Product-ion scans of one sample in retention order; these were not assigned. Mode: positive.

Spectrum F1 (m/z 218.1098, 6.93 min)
strong (>30%): 218.1092
medium (5-30%): 131.0016 149.0123 177.0074 194.9441 203.0858
weak (<5%): 98.1313 121.0718 176.9722 215.9618

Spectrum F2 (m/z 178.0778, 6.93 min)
strong (>30%): 178.0777
medium (5-30%): 107.0000 116.0053
weak (<5%): 81.6299 175.5164

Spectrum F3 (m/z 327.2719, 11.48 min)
strong (>30%): 77.0056 95.0160
medium (5-30%): 98.9843 118.0322 327.2715
weak (<5%): 55.0547 81.0700 83.0858 95.0858 97.1015 109.0319 309.2621

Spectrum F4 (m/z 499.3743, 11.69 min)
strong (>30%): 250.1077 268.1183
medium (5-30%): 176.1079 178.1231 222.1135 324.1815 380.2447
weak (<5%): 55.9516 56.9761 100.9751 151.1123 183.9623 204.1034

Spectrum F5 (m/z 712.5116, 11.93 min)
strong (>30%): 347.1970 375.1920 449.2654 523.3362
medium (5-30%): 100.1120 230.1135 245.1284 273.1222 291.1343 319.2012 333.1809 421.2695 594.4899
weak (<5%): 64.0888 72.0500 99.1058 112.1304 361.3758 483.0599

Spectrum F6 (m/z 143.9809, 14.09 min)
strong (>30%): 70.0130 79.0181
medium (5-30%): 56.9653 61.0077 80.0161 88.0233 91.0279 120.9650
weak (<5%): 71.0108 82.0226 100.0331 102.9545

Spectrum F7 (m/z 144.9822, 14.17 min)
strong (>30%): 103.9556 121.9662
medium (5-30%): 62.9295 72.0093 81.0145 90.0196 100.1121 122.0192 144.9822
weak (<5%): 60.9581

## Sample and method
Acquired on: Q Exactive
Preparation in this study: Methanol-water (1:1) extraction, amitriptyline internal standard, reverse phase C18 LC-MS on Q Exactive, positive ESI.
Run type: medium control
Extract: methanol-water (1:1)
Medium: diluted BHI
Method: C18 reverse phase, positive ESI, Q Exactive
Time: 6 h
Treatment: IQ
Setting: anaerobic
Data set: Bacteroides thetaiotaomicron
